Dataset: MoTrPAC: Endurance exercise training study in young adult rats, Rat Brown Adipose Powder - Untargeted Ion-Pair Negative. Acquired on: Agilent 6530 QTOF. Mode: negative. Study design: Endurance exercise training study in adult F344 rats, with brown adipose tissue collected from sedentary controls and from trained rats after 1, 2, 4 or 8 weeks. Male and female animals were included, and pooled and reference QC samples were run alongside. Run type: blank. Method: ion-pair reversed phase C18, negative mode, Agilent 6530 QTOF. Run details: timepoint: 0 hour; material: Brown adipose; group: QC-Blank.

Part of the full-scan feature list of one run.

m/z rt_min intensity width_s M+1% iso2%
448.921 5.21 2.4e3 55 - -
629.927 5.21 1.7e3 16 - -
467.910 5.21 1.6e3 13 - -
455.995 5.23 4.7e3 123 - -
610.911 5.23 1.9e3 14 - -
616.934 5.23 1.9e3 27 - -
634.932 5.23 1.9e3 16 - -
436.958 5.23 1.7e3 15 - -
477.957 5.23 1.6e3 9 - -
579.985 5.23 1.5e3 7 - -
531.920 5.24 4.1e3 117 - -
707.886 5.24 2.7e3 13 - -
662.923 5.24 2.3e3 65 - -
144.924 5.24 2.0e3 21 - -
762.896 5.24 2.0e3 23 - -
547.922 5.24 1.8e3 30 - -
567.890 5.24 1.8e3 14 - -
465.919 5.24 1.7e3 57 - -
638.800 5.24 1.6e3 6 - -
581.854 5.24 1.6e3 10 - -
528.905 5.24 1.6e3 5 - -
660.929 5.24 1.5e3 14 - -
720.809 5.24 1.5e3 10 - -
665.868 5.26 2.3e3 14 - -
433.937 5.26 2.1e3 42 - -
380.924 5.26 1.8e3 15 - -
447.868 5.26 1.7e3 5 - -
663.858 5.26 1.7e3 11 - -
823.851 5.26 1.5e3 29 - -
644.883 5.26 1.5e3 9 - -
389.935 5.28 2.0e3 85 - -
722.881 5.28 1.7e3 18 - -
706.888 5.28 1.7e3 7 - -
305.935 5.28 1.7e3 23 - -
716.802 5.28 1.5e3 9 - -
217.854 5.28 1.5e3 5 - -
573.966 5.29 2.9e3 58 - -
612.911 5.29 1.9e3 30 - -
432.949 5.29 1.9e3 39 - -
556.864 5.29 1.9e3 11 - -
585.845 5.29 1.8e3 31 - -
598.853 5.29 1.8e3 12 - -
484.906 5.31 3.3e3 90 - -
409.961 5.31 2.9e3 49 - -
668.936 5.31 2.3e3 71 - -
744.924 5.31 2.2e3 22 61 -
702.841 5.31 2.1e3 23 - -
615.954 5.31 2.0e3 41 - -
425.863 5.31 1.7e3 9 - -
624.883 5.31 1.6e3 29 - -
681.824 5.31 1.6e3 17 - -
692.911 5.31 1.5e3 10 - -
464.923 5.33 2.0e3 9 - -
655.968 5.33 1.9e3 50 - -
678.819 5.33 1.9e3 27 - -
613.913 5.33 1.7e3 21 - -
238.970 5.33 1.7e3 9 - -
615.853 5.33 1.6e3 12 - -
640.955 5.33 1.5e3 11 - -
532.922 5.34 2.3e3 41 - -
527.904 5.34 2.0e3 8 - -
614.917 5.34 1.9e3 29 - -
509.928 5.34 1.8e3 10 - -
749.855 5.34 1.8e3 6 - -
480.882 5.36 3.2e3 91 - -
583.855 5.36 2.0e3 15 - -
534.926 5.36 1.9e3 31 - -
556.871 5.36 1.9e3 37 - -
420.827 5.36 1.8e3 27 - -
303.903 5.36 1.7e3 42 - -
603.912 5.36 1.6e3 14 - -
584.842 5.36 1.5e3 9 - -
586.935 5.38 3.6e3 74 - -
593.946 5.38 2.6e3 21 - -
704.909 5.38 2.5e3 77 - -
440.970 5.38 2.4e3 37 - -
625.877 5.38 2.4e3 35 - -
489.905 5.38 2.3e3 34 - -
664.892 5.38 1.9e3 23 - -
558.956 5.38 1.8e3 8 - -
119.923 5.38 1.8e3 12 - -
666.852 5.38 1.6e3 9 - -
415.980 5.39 3.6e3 46 - -
497.982 5.39 2.9e3 63 - -
553.940 5.39 1.9e3 53 - -
558.967 5.39 1.8e3 11 - -
305.023 5.39 1.7e3 20 - -
369.915 5.39 1.6e3 7 - -
546.923 5.39 1.5e3 16 - -
491.965 5.41 4.2e3 85 - -
373.991 5.41 3.8e3 60 - -
390.965 5.41 3.0e3 94 - -
562.884 5.41 2.6e3 82 - -
628.922 5.41 2.4e3 19 - -
502.831 5.41 2.3e3 59 - -
649.890 5.41 1.7e3 13 - -
638.875 5.41 1.6e3 23 - -
584.854 5.41 1.6e3 8 - -
420.930 5.41 1.6e3 7 - -
634.934 5.41 1.5e3 13 - -
446.904 5.41 1.5e3 11 - -
732.932 5.41 1.5e3 13 - -
665.860 5.43 2.5e3 66 - -
662.919 5.43 2.4e3 29 - -
635.929 5.43 2.2e3 6 - -
520.879 5.43 1.6e3 40 - -
348.950 5.43 1.6e3 16 - -
662.838 5.43 1.5e3 9 - -
560.890 5.44 2.2e3 25 - -
742.866 5.44 2.0e3 12 - -
478.886 5.44 1.9e3 31 - -
472.968 5.44 1.7e3 15 - -
571.911 5.46 2.3e3 32 - -
445.921 5.46 2.1e3 5 - -
665.872 5.46 2.1e3 8 - -
522.872 5.46 1.8e3 33 - -
722.882 5.46 1.7e3 5 - -
673.942 5.46 1.5e3 13 - -
622.907 5.48 2.5e3 37 - -
575.943 5.48 2.3e3 19 - -
518.951 5.48 1.9e3 37 - -
440.869 5.48 1.7e3 40 - -
528.908 5.48 1.7e3 15 - -
533.952 5.49 2.8e3 38 - -
395.952 5.49 2.0e3 36 - -
556.866 5.49 2.0e3 7 - -
103.921 5.49 1.9e3 32 - -
746.896 5.49 1.8e3 9 - -
258.991 5.49 1.8e3 11 - -
507.865 5.49 1.7e3 19 - -
604.871 5.49 1.5e3 9 - -
535.925 5.49 1.5e3 14 - -
462.925 5.51 4.1e3 82 - -
538.909 5.51 2.2e3 23 - -
514.952 5.51 1.5e3 29 - -
371.891 5.53 2.1e3 8 - -
591.939 5.53 1.7e3 14 - -
481.892 5.53 1.6e3 32 - -
565.893 5.53 1.6e3 11 - -
749.860 5.53 1.6e3 19 - -
582.898 5.53 1.6e3 12 - -
566.908 5.54 1.8e3 12 - -
667.855 5.54 1.7e3 10 - -
502.942 5.54 1.6e3 6 - -
268.939 5.56 2.0e3 105 - -
450.921 5.56 1.6e3 10 - -
669.924 5.56 1.5e3 14 - -
423.832 5.56 1.5e3 23 - -
307.932 5.58 2.8e3 52 - -
489.910 5.58 2.1e3 10 - -
537.997 5.58 2.0e3 117 - -
423.933 5.58 1.7e3 25 - -
660.856 5.58 1.5e3 14 - -
289.992 5.59 2.1e3 34 - -
680.892 5.59 2.0e3 12 - -
223.020 5.59 2.0e3 17 - -
444.895 5.59 1.9e3 46 - -
665.864 5.59 1.6e3 12 - -
680.812 5.59 1.5e3 6 - -
697.853 5.59 1.5e3 9 - -
563.892 5.59 1.5e3 18 - -
391.166 5.61 3.1e3 5 - -
744.921 5.61 1.5e3 13 - -
433.177 5.63 4.2e3 6 - -
485.033 5.63 3.5e3 6 - -
485.894 5.63 1.5e3 12 - -
200.858 5.63 1.5e3 16 - -
258.864 5.64 2.3e3 9 - -
476.951 5.64 1.7e3 15 - -
583.855 5.64 1.6e3 14 - -
436.947 5.64 1.5e3 9 - -
628.923 5.66 2.1e3 18 - -
582.892 5.66 1.8e3 12 - -
592.940 5.66 1.7e3 26 - -
627.910 5.68 1.7e3 12 - -
192.962 5.68 1.6e3 32 - -
119.924 5.68 1.6e3 11 - -
762.888 5.68 1.5e3 21 - -
518.953 5.69 1.7e3 12 - -
588.904 5.69 1.6e3 24 - -
738.815 5.69 1.6e3 11 - -
134.895 5.71 3.0e3 29 - -
420.934 5.71 2.1e3 35 - -
402.903 5.71 2.1e3 33 - -
407.906 5.73 2.5e3 59 - -
432.951 5.73 1.5e3 15 - -
546.918 5.74 2.3e3 27 - -
448.920 5.74 1.6e3 14 - -
394.949 5.76 1.8e3 12 - -
323.906 5.76 1.6e3 23 - -
210.928 5.76 1.6e3 14 - -
445.916 5.76 1.5e3 8 - -
464.920 5.79 3.5e3 42 - -
227.922 5.79 3.4e3 16 - -
398.879 5.79 2.5e3 89 - -
540.904 5.79 2.3e3 27 - -
420.827 5.79 1.9e3 24 - -
543.875 5.79 1.6e3 9 - -
682.874 5.79 1.6e3 5 - -
588.913 5.79 1.5e3 8 - -
706.880 5.79 1.5e3 16 - -
451.950 5.81 3.0e3 37 - -
325.904 5.81 3.0e3 29 - -
598.889 5.81 2.4e3 10 - -
493.941 5.81 1.8e3 18 - -
221.984 5.83 1.8e3 19 - -
511.874 5.83 1.6e3 12 - -
786.844 5.83 1.5e3 8 - -
250.982 5.84 2.7e3 13 - -
201.959 5.86 4.7e3 7 - -
451.846 5.86 4.3e3 13 - -
382.918 5.86 4.2e3 15 - -
209.964 5.86 3.9e3 14 - -
541.073 5.86 3.5e3 5 - -
454.066 5.86 3.5e3 5 - -
440.049 5.86 3.1e3 4 45 -
380.923 5.86 2.8e3 33 - -
156.945 5.86 2.7e3 44 - -
553.879 5.86 2.0e3 35 - -
249.869 5.86 1.9e3 7 - -
501.057 5.86 1.9e3 4 - -
296.188 5.86 1.8e3 5 - -
457.972 5.86 1.7e3 11 - -
499.061 5.86 1.5e3 4 - -
320.901 5.88 2.7e3 54 - -
142.992 5.88 2.4e3 8 - -
227.924 5.88 2.1e3 7 - -
457.968 5.88 1.5e3 20 - -
342.903 5.89 2.3e3 20 - -
982.992 5.89 2.1e3 6 - -
424.905 5.89 1.6e3 23 - -
362.293 5.91 3.7e3 8 24 -
171.945 5.94 4.1e3 14 - -
345.278 5.96 4.6e3 5 - -
147.900 5.96 4.1e3 5 - -
318.266 5.96 3.7e3 5 - -
137.899 5.96 3.3e3 4 - -
955.973 5.96 2.5e3 5 - -
161.944 5.96 2.3e3 23 - -
940.001 5.96 2.2e3 5 - -
580.174 5.98 3.2e3 4 - -
501.108 5.98 2.7e3 3 - -
128.951 5.98 2.2e3 17 - -
101.934 5.98 2.0e3 8 - -
129.936 5.98 1.7e3 10 - -
504.135 5.98 1.7e3 5 - -
474.146 5.98 1.7e3 4 - -
500.106 5.99 4.7e3 5 - -
131.916 5.99 4.5e3 9 - -
133.924 5.99 2.9e3 9 - -
230.869 5.99 2.8e3 8 - -
468.079 5.99 2.4e3 6 - -
514.122 5.99 2.3e3 5 - -
220.962 5.99 1.6e3 7 - -
200.859 6.01 1.8e3 8 - -
508.956 6.01 1.6e3 7 - -
326.981 6.03 3.5e3 7 - -
127.002 6.03 3.4e3 6 - -
402.972 6.03 2.8e3 21 - -
440.047 6.03 2.2e3 8 - -
542.939 6.03 2.1e3 8 - -
560.934 6.03 2.1e3 9 - -
366.999 6.03 1.8e3 6 - -
526.956 6.03 1.8e3 5 - -
602.921 6.03 1.6e3 4 - -
490.985 6.04 3.5e3 8 - -
426.956 6.04 2.8e3 7 - -
166.892 6.04 2.4e3 8 - -
254.966 6.04 2.2e3 9 - -
584.935 6.04 2.1e3 9 - -
544.924 6.04 2.0e3 7 - -
504.935 6.04 1.9e3 4 - -
572.989 6.04 1.8e3 7 - -
360.965 6.04 1.7e3 11 - -
540.924 6.04 1.6e3 10 - -
556.876 6.04 1.6e3 7 - -
742.913 6.04 1.5e3 5 - -
458.969 6.06 4.1e3 8 - -
536.916 6.06 3.5e3 20 39 -
296.902 6.06 3.2e3 8 - -
562.984 6.06 2.6e3 6 - -
588.976 6.06 2.5e3 7 - -
512.927 6.06 2.3e3 6 - -
520.940 6.06 2.3e3 6 - -
660.912 6.06 2.3e3 7 - -
354.942 6.06 2.0e3 8 - -
682.942 6.06 2.0e3 9 - -
384.926 6.06 1.9e3 6 - -
554.880 6.06 1.8e3 6 - -
376.966 6.06 1.8e3 20 - -
1038.931 6.06 1.8e3 13 - -
564.961 6.06 1.7e3 12 - -
320.970 6.06 1.7e3 7 - -
678.884 6.06 1.6e3 12 - -
234.868 6.06 1.6e3 7 - -
646.957 6.06 1.6e3 8 - -
472.872 6.06 1.5e3 11 - -
608.962 6.06 1.5e3 6 - -
232.870 6.08 3.6e3 8 - -
161.890 6.08 3.5e3 10 - -
376.925 6.08 2.7e3 22 - -
470.907 6.08 2.4e3 7 - -
160.890 6.08 2.4e3 8 - -
370.927 6.08 2.3e3 8 - -
317.982 6.08 2.2e3 9 - -
458.925 6.08 2.2e3 5 - -
448.998 6.08 2.0e3 6 - -
314.873 6.08 1.9e3 7 - -
444.961 6.08 1.8e3 6 - -
588.008 6.08 1.8e3 19 - -
698.925 6.08 1.6e3 8 - -
390.866 6.08 1.5e3 8 - -
237.975 6.09 1.8e3 17 - -
276.962 6.09 1.8e3 14 - -
486.973 6.11 1.8e3 8 - -
362.980 6.11 1.5e3 7 - -
192.960 6.13 4.7e3 10 - -
356.965 6.13 3.0e3 7 - -
212.928 6.13 3.0e3 5 - -
321.232 6.13 2.7e3 5 - -
101.061 6.13 2.1e3 5 - -
135.895 6.13 1.7e3 4 - -
152.944 6.13 1.5e3 13 - -
94.926 6.14 3.7e3 5 - -
92.929 6.14 2.8e3 8 - -
274.963 6.14 2.0e3 5 - -
210.931 6.16 3.7e3 15 - -
136.892 6.16 3.0e3 6 - -
188.884 6.16 1.7e3 4 - -
116.973 6.18 4.2e3 20 - -
574.950 6.18 3.0e3 13 - -
316.950 6.18 2.9e3 15 - -
368.920 6.18 2.3e3 12 - -
456.937 6.19 2.6e3 15 - -
628.865 6.19 1.5e3 6 - -
534.924 6.21 4.4e3 10 41 -
458.962 6.21 4.0e3 8 - -
454.910 6.21 2.8e3 4 - -
238.971 6.21 2.7e3 9 - -
642.939 6.21 2.7e3 12 - -
142.021 6.21 2.0e3 23 - -
742.903 6.21 1.8e3 9 - -
385.015 6.21 1.8e3 9 - -
414.931 6.21 1.6e3 9 - -
570.900 6.21 1.5e3 19 - -
118.927 6.23 4.2e3 14 - -
662.991 6.23 4.0e3 15 - -
510.936 6.23 3.9e3 11 - -
664.964 6.23 3.8e3 12 - -
494.925 6.23 3.7e3 6 - -
562.973 6.23 3.3e3 9 - -
722.948 6.23 2.5e3 10 - -
478.878 6.23 2.4e3 9 - -
360.972 6.23 2.4e3 7 - -
578.903 6.23 2.4e3 7 - -
610.907 6.23 2.3e3 16 - -
532.922 6.23 2.3e3 11 - -
514.957 6.23 2.3e3 10 - -
545.015 6.23 2.2e3 22 - -
706.950 6.23 2.0e3 9 - -
606.971 6.23 1.9e3 17 - -
672.836 6.23 1.6e3 9 - -
502.977 6.23 1.6e3 7 - -
582.960 6.24 4.5e3 13 - -
616.939 6.24 3.7e3 7 - -
484.972 6.24 3.5e3 12 - -
410.936 6.24 2.8e3 10 - -
704.978 6.24 2.6e3 10 - -
669.007 6.24 2.6e3 11 - -
682.943 6.24 2.6e3 9 - -
277.182 6.24 2.4e3 13 - -
396.877 6.24 2.4e3 10 - -
716.930 6.24 2.3e3 12 - -
276.960 6.24 2.3e3 10 - -
599.961 6.24 2.1e3 7 - -
163.891 6.24 2.1e3 12 - -
336.970 6.24 2.0e3 19 - -
231.979 6.24 1.9e3 12 - -
782.927 6.24 1.9e3 10 - -
652.901 6.24 1.7e3 11 - -
444.970 6.24 1.7e3 8 - -
508.955 6.24 1.7e3 10 - -
401.979 6.24 1.6e3 6 - -
448.998 6.24 1.5e3 10 - -
103.041 6.24 1.5e3 9 - -
600.950 6.26 4.6e3 12 - -
524.969 6.26 3.6e3 12 - -
592.939 6.26 2.9e3 9 - -
682.951 6.26 2.7e3 12 - -
399.985 6.26 2.6e3 12 - -
343.032 6.26 2.6e3 10 - -
612.897 6.26 2.5e3 9 - -
416.929 6.26 2.3e3 13 - -
718.905 6.26 2.2e3 10 - -
538.998 6.26 2.2e3 14 - -
674.943 6.26 2.1e3 10 - -
746.964 6.26 2.1e3 12 - -
602.927 6.26 2.1e3 8 - -
686.966 6.26 2.0e3 4 - -
532.972 6.26 1.8e3 8 - -
